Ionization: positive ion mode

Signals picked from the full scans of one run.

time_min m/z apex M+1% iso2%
17.01 650.601 7.9e1 - -
17.01 193.156 5.2e1 - -
17.01 955.512 3.8e1 - -
17.01 669.541 2.5e1 - -
17.03 593.362 4.7e1 - -
17.03 718.661 3.6e1 - -
17.03 821.469 2.7e1 - -
17.03 691.644 2.4e1 - -
17.03 545.430 2.2e1 - -
17.03 956.497 1.8e1 - -
17.04 933.426 6.1e1 - -
17.04 524.474 5.9e1 - -
17.04 597.567 4.7e1 - -
17.04 712.609 3.2e1 - -
17.04 893.410 3.0e1 - -
17.04 748.706 2.8e1 - -
17.05 644.562 6.1e1 - -
17.05 686.591 5.9e1 - -
17.05 558.459 2.8e1 - -
17.06 657.543 3.9e1 - -
17.06 1027.459 2.6e1 - -
17.06 699.587 2.6e1 - -
17.06 742.646 2.1e1 - -
17.06 602.508 6.6e1 - -
17.06 567.519 6.1e1 - -
17.06 645.556 5.8e1 - -
17.06 526.490 5.3e1 - -
17.06 561.464 4.0e1 - -
17.06 102.132 3.5e1 - -
17.06 683.583 3.4e1 - -
17.06 304.962 3.1e1 - -
17.06 685.591 2.7e1 - -
17.06 215.118 2.6e1 - -
17.06 556.536 2.5e1 - -
17.06 530.428 2.3e1 - -
17.06 808.687 1.6e1 - -
17.07 638.593 6.2e1 48 -
17.07 656.552 5.0e1 - -
17.07 522.460 4.8e1 - -
17.07 708.666 4.3e1 - -
17.07 732.664 4.3e1 - -
17.07 362.911 3.6e1 - -
17.07 480.413 2.2e1 - -
17.07 497.453 2.0e1 - -
17.07 326.863 1.5e1 - -
17.08 647.567 5.9e1 - -
17.08 136.026 1.7e1 - -
17.09 642.530 5.9e1 - -
17.09 574.486 5.6e1 - -
17.09 583.538 4.0e1 - -
17.09 362.906 3.1e1 - -
17.09 555.528 3.0e1 - -
17.09 146.982 2.9e1 - -
17.09 584.565 2.8e1 - -
17.09 217.095 1.4e1 - -
17.10 696.611 4.5e1 - -
17.10 510.462 4.3e1 - -
17.10 1103.632 2.4e1 - -
17.10 414.238 2.1e1 - -
17.10 365.864 1.5e1 - -
17.11 747.465 7.9e1 - -
17.11 630.536 7.4e1 - -
17.11 551.486 4.9e1 - -
17.11 102.093 2.7e1 - -
17.11 772.677 2.5e1 - -
17.11 360.308 1.6e1 - -
17.11 853.374 1.4e1 - -
17.12 665.598 4.9e1 - -
17.12 512.478 4.6e1 - -
17.12 443.292 4.5e1 - -
17.12 657.530 3.8e1 - -
17.12 724.640 3.3e1 - -
17.12 744.427 2.0e1 - -
17.12 564.507 7.6e1 - -
17.12 565.507 6.7e1 - -
17.12 637.581 6.5e1 - -
17.12 575.481 4.8e1 - -
17.12 598.566 4.3e1 - -
17.12 960.501 4.2e1 - -
17.12 722.649 3.7e1 - -
17.12 469.889 3.3e1 - -
17.12 393.279 2.5e1 - -
17.13 568.529 7.4e1 - -
17.13 536.483 6.4e1 - -
17.13 586.488 5.3e1 - -
17.13 589.503 4.9e1 - -
17.13 684.153 4.5e1 - -
17.13 691.624 3.9e1 - -
17.13 612.486 3.8e1 - -
17.13 555.519 3.4e1 - -
17.13 518.422 2.5e1 - -
17.13 505.421 1.8e1 - -
17.14 552.510 7.9e1 - -
17.14 666.623 7.5e1 - -
17.14 659.563 5.4e1 - -
17.14 559.449 3.4e1 - -
17.14 496.452 3.1e1 - -
17.14 717.621 2.8e1 - -
17.15 638.599 7.6e1 - -
17.15 730.638 5.9e1 - -
